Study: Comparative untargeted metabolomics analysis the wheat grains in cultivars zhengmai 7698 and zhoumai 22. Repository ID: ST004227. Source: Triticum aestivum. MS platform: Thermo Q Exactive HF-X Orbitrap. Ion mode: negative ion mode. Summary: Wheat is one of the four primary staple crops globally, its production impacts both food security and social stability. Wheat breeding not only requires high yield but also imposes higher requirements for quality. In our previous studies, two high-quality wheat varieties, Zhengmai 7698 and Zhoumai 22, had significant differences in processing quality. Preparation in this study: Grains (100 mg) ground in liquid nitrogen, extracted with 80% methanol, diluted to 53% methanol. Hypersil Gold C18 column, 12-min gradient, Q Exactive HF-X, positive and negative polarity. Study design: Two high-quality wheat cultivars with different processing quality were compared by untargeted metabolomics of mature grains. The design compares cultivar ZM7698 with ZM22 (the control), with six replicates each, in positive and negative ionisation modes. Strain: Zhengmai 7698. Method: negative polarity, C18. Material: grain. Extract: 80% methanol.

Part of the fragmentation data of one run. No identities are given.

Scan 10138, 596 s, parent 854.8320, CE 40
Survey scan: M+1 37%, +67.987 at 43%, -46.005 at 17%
- low [0-5%]: 271.2711,115.0239,67.6902,64.6676,77.7262
- mid [5-20%]: 300.9760,62.4548,62.4582
- top [50-100%]: 213.4145

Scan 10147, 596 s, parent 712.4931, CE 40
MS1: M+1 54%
- mid [5-20%]: 284.6909,230.8917,129.0722
- high [20-50%]: 300.9882,253.2206,78.9585,279.2365,152.9967
- top [50-100%]: 255.2333,712.4932

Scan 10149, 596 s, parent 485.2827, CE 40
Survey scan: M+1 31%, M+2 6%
- low [0-5%]: 469.2506,53.9196,62.9629,300.9882,280.1236,78.9584,53.9229,421.3159,470.2638
- top [50-100%]: 485.2825

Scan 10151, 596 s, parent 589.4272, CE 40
- low [0-5%]: 589.4265,300.9727,384.9350,301.0155
- mid [5-20%]: 180.9722
- high [20-50%]: 248.9604,316.9479
- top [50-100%]: 112.9845

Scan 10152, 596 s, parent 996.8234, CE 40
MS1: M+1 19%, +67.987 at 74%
- mid [5-20%]: 792.4402,709.4554,429.9210,213.8356,203.2236,220.7529
- high [20-50%]: 300.9616,709.5774
- top [50-100%]: 301.0034

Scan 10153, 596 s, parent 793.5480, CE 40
- high [20-50%]: 112.9853,504.9655,300.9462,113.0248
- top [50-100%]: 301.0049,281.2529

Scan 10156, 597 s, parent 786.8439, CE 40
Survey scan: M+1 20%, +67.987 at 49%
- mid [5-20%]: 671.5807,102.1123,473.1212,86.9227
- top [50-100%]: 300.9830

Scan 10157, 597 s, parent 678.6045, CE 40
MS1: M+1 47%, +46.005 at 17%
- mid [5-20%]: 300.9727,381.3381,525.1213,172.1677,145.9548,126.0265,100.0298,53.9967
- high [20-50%]: 215.1842,335.3355,301.0089
- top [50-100%]: 678.6096,215.2105

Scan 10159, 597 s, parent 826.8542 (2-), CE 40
- low [0-5%]: 168.0409,301.0176,710.0521
- mid [5-20%]: 281.2485,300.9751,277.2166
- top [50-100%]: 279.2330,766.5397

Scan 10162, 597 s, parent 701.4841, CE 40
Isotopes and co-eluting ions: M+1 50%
- mid [5-20%]: 197.2483
- high [20-50%]: 495.5234,515.4959,205.0592
- top [50-100%]: 300.9764

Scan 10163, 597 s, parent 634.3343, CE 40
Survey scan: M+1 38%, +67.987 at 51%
- mid [5-20%]: 145.9972,409.6790,490.7567,146.0102
- high [20-50%]: 112.9850
- top [50-100%]: 300.9891

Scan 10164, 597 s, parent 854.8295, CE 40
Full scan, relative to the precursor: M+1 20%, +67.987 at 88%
- high [20-50%]: 301.0355,711.0262,314.9432,196.0664
- top [50-100%]: 300.9862

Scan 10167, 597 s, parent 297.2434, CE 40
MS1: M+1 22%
- low [0-5%]: 228.9905,256.9841,183.0133,280.9864,248.9991,102.9566,64.0109,95.0771,77.9296
- mid [5-20%]: 160.9753,281.0196,132.9814,92.9276,276.9927,251.2403
- high [20-50%]: 149.0085,253.2535,264.9844
- top [50-100%]: 297.2433

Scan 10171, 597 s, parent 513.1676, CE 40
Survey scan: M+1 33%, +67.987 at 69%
- mid [5-20%]: 300.9728,180.9739,172.9421,102.9563,377.1988,393.0169,502.0488,411.3935,241.9883,55.0646
- high [20-50%]: 241.2179,309.2058,240.9317,308.9213
- top [50-100%]: 112.9844,104.9528

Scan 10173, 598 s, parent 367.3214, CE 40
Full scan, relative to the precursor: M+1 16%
- mid [5-20%]: 346.9982,326.9913,358.1369,255.2356,100.0059,56.9888
- high [20-50%]: 205.1622,323.2998,349.3162,149.0975,306.9869
- top [50-100%]: 300.9945

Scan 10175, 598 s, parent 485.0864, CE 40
- mid [5-20%]: 213.9149
- high [20-50%]: 78.9587,421.3184,280.1273,300.9922,213.8382,53.9229
- top [50-100%]: 469.2512,53.9197,62.9630,213.8777

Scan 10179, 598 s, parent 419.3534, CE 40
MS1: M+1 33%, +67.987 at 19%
- low [0-5%]: 300.9779,417.3430,398.9991,122.0368
- mid [5-20%]: 214.0759,214.1025
- top [50-100%]: 419.3540

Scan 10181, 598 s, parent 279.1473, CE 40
- top [50-100%]: 261.2260

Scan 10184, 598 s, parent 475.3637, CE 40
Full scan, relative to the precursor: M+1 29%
- mid [5-20%]: 284.3286,51.0452
- top [50-100%]: 300.9790

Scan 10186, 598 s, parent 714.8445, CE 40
- low [0-5%]: 458.2706,96.9686,301.0192,300.9707
- mid [5-20%]: 279.2320
- high [20-50%]: 152.9949,78.9578
- top [50-100%]: 255.2328

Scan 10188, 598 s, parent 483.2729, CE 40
- low [0-5%]: 218.0220,180.9745,255.2049,227.0351,347.1765,279.2013,415.2191,255.1906
- mid [5-20%]: 78.9579
- high [20-50%]: 152.9948
- top [50-100%]: 483.2728,255.2329,347.2204,112.9845,279.2330

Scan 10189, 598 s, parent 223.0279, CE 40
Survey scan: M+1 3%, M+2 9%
- low [0-5%]: 206.9967,93.0001,202.9948,182.9889,116.9957
- mid [5-20%]: 74.9896,149.0087
- top [50-100%]: 223.0280

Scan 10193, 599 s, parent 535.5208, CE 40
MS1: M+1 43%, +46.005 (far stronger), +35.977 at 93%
- low [0-5%]: 257.0623,281.1591,51.0742,54.0359
- mid [5-20%]: 254.2493,300.9710,301.0128
- top [50-100%]: 535.5214,297.2910

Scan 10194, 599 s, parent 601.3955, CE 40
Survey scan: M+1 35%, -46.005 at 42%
- mid [5-20%]: 255.2394,118.2517,231.4861,230.1859,110.5844,73.3486,52.7275
- high [20-50%]: 62.4628,62.4658,210.3004
- top [50-100%]: 300.9830

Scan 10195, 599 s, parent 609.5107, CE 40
- high [20-50%]: 102.9563
- top [50-100%]: 301.0084,300.9673

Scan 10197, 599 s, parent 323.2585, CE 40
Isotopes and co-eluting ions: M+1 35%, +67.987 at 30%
- mid [5-20%]: 302.9888,255.2354,216.9918,277.2569,283.0051,199.0013,254.9876,300.9707,303.1857,219.0072,170.1985,79.0975
- top [50-100%]: 323.2584,279.2696

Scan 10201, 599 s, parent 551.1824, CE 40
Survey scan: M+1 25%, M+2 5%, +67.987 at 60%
- low [0-5%]: 248.9639,347.1762,255.2334
- mid [5-20%]: 180.9722,415.2078,300.9908
- high [20-50%]: 279.2329
- top [50-100%]: 112.9845,347.2204

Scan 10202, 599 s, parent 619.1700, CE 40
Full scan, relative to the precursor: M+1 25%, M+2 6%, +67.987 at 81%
- mid [5-20%]: 180.9742,248.9639,415.2170,233.9829,155.9472,311.8506,347.9879,334.9357,83.9257
- high [20-50%]: 279.2341,347.2203,301.0133,300.9695
- top [50-100%]: 112.9846

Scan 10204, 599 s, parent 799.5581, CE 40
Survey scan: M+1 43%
- mid [5-20%]: 516.9641
- high [20-50%]: 300.9671,711.3031,676.0598
- top [50-100%]: 255.2338,301.0097,279.2382

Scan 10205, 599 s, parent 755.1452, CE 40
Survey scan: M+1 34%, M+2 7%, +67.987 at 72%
- mid [5-20%]: 255.2359,711.1718,206.2154,280.2407,234.8479,347.2259,206.2372
- high [20-50%]: 78.9587,112.9859,301.0168,711.2953
- top [50-100%]: 279.2330,300.9749,152.9949

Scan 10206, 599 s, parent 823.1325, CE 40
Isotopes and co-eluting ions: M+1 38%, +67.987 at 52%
- high [20-50%]: 112.9853,706.2654,71.0124
- top [50-100%]: 301.0112,300.9687,711.2299

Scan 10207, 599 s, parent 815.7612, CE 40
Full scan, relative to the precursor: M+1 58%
- low [0-5%]: 61.0845,108.0838,90.1200
- mid [5-20%]: 301.0246,59.0130
- high [20-50%]: 300.9753
- top [50-100%]: 279.2332

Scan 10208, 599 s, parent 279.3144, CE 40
- top [50-100%]: 261.2271

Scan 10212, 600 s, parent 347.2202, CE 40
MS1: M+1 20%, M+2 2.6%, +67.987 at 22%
- top [50-100%]: 279.2330,347.2206

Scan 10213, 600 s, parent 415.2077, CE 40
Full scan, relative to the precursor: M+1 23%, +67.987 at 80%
- low [0-5%]: 279.2013,347.1761
- mid [5-20%]: 301.0003
- top [50-100%]: 347.2204,279.2331,112.9845

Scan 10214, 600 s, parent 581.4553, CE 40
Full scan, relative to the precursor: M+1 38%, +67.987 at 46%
- low [0-5%]: 213.9105,213.8844
- top [50-100%]: 279.2330,581.4556

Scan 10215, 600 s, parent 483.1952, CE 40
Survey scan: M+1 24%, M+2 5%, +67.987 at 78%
- low [0-5%]: 180.9750,300.9901,347.1741,279.2013
- mid [5-20%]: 152.9950,78.9586
- high [20-50%]: 255.2329
- top [50-100%]: 347.2205,112.9845,279.2330

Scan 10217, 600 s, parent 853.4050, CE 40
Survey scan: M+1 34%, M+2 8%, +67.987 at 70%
- mid [5-20%]: 589.1588,178.1285,347.1827,280.7842,239.7843
- high [20-50%]: 301.0123,300.9726
- top [50-100%]: 279.2332,347.2186,112.9857

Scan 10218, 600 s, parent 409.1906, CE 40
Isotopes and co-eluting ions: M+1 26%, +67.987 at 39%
- low [0-5%]: 361.1703,279.2334,379.1801,301.0102,90.9701,359.1531,146.9619,300.9653,331.1642,172.9781,285.1033,363.3309,132.9819,329.1473,201.0099,363.1886
- mid [5-20%]: 152.9950,160.9761,118.9652,78.9579,381.1978
- top [50-100%]: 409.1906

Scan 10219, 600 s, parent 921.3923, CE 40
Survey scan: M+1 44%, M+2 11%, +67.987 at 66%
- high [20-50%]: 301.0363,347.2224,415.2159,85.0417,710.1412
- top [50-100%]: 300.9725,279.2364,112.9853

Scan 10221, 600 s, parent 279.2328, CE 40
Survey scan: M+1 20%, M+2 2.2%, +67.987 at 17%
- low [0-5%]: 214.1174,214.1427
- top [50-100%]: 279.2331

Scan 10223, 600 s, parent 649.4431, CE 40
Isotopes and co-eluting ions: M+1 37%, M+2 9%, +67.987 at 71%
- low [0-5%]: 300.9915,347.1484,346.7427,543.0985
- high [20-50%]: 581.4562
- top [50-100%]: 279.2331,347.2207

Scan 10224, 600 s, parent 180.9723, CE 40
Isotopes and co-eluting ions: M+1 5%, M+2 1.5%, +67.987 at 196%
- low [0-5%]: 149.0087,101.0234,71.0127,89.0233,59.0125
- top [50-100%]: 112.9845

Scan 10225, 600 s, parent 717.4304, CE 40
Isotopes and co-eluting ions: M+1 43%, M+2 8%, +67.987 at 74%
- low [0-5%]: 78.9584,257.2398,347.1757,225.9050,714.5121,152.9964,106.9243,159.1100
- mid [5-20%]: 112.9847,301.0088,300.9674,709.3979,255.2357,256.2394
- high [20-50%]: 581.4529
- top [50-100%]: 279.2331,347.2202

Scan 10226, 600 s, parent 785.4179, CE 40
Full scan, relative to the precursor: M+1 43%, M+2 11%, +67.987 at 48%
- mid [5-20%]: 415.2139,709.4321,139.8281,347.1751,85.9905,74.0923,245.0028
- high [20-50%]: 300.9857,112.9842,581.4655
- top [50-100%]: 279.2329,347.2199

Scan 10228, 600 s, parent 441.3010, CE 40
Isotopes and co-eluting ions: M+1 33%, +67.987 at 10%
- low [0-5%]: 177.0547,164.0470,149.0598,301.0088,137.0598,163.0394,135.0440,165.0552,150.0694,151.0409,123.0452,221.0837,300.9651,304.1722,122.0373,413.3085,235.0980
- mid [5-20%]: 178.0630,136.0520,179.0708
- high [20-50%]: 151.0755
- top [50-100%]: 441.3009

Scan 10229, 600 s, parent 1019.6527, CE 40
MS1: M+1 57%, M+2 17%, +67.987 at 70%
- low [0-5%]: 765.6478,355.0550,124.8780
- mid [5-20%]: 300.9701,301.0132,710.4778,649.4533
- top [50-100%]: 279.2333,347.2205,581.4553

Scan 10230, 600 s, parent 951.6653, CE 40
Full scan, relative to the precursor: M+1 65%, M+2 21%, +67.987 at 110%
- low [0-5%]: 455.3344,378.0755,300.9476,162.1531,727.1055,78.9081
- mid [5-20%]: 301.0049
- top [50-100%]: 279.2328,581.4549,347.2201

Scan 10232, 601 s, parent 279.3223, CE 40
- low [0-5%]: 279.2003,279.1852,279.1632,279.1407
- top [50-100%]: 279.2330

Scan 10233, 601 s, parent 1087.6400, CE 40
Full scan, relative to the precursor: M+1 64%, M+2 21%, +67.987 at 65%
- mid [5-20%]: 709.9792,300.9643,112.9852,649.4512,717.4401,415.2077,273.3108,215.0569,204.0033,464.1565,299.7194
- high [20-50%]: 581.4532,301.0066
- top [50-100%]: 279.2330,347.2210

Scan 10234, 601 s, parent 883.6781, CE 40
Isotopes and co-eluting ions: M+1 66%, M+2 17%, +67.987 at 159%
- mid [5-20%]: 710.9479,301.0219,793.4625,62.0496
- high [20-50%]: 300.9792
- top [50-100%]: 581.4550,279.2334

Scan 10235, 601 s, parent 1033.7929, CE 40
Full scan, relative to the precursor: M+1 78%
- low [0-5%]: 301.0450,710.8898,206.8875
- mid [5-20%]: 255.2333
- high [20-50%]: 300.9956
- top [50-100%]: 279.2329

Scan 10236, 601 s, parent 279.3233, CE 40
- top [50-100%]: 214.8738

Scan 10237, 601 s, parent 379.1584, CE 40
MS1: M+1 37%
- low [0-5%]: 300.9753,118.9662,338.9911,375.1317,335.1768,358.9945,242.8873,335.3384
- mid [5-20%]: 242.9434,100.9327,365.2242
- high [20-50%]: 146.9605,115.9197
- top [50-100%]: 379.1586,116.9275,174.9555,99.9247

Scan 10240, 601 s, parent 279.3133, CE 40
- top [50-100%]: 213.9307

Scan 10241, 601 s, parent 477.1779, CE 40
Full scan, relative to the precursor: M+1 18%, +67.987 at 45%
- low [0-5%]: 152.9973,213.8775,213.8419
- mid [5-20%]: 213.9511,160.9781,118.9663,301.0018,78.9583,381.2007,361.1765
- high [20-50%]: 174.9553,146.9598,213.9097
- top [50-100%]: 409.1905

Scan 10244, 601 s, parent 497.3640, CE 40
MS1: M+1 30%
- low [0-5%]: 300.9930,455.3561,112.9853,261.1390,122.0369,381.6814
- mid [5-20%]: 453.3802
- top [50-100%]: 497.3642

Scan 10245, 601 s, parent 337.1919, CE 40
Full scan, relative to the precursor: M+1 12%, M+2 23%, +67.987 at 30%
- low [0-5%]: 316.9843,276.9934
- mid [5-20%]: 300.9823,96.9589
- high [20-50%]: 279.2328
- top [50-100%]: 337.1922

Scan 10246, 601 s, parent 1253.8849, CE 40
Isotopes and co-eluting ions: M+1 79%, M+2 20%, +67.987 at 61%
- low [0-5%]: 649.4435,300.9345,619.0391,127.8980
- mid [5-20%]: 883.6793,713.3867,301.0362
- high [20-50%]: 347.2196,300.9832
- top [50-100%]: 279.2329,581.4552

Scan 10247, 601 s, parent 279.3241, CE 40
- top [50-100%]: 261.2256
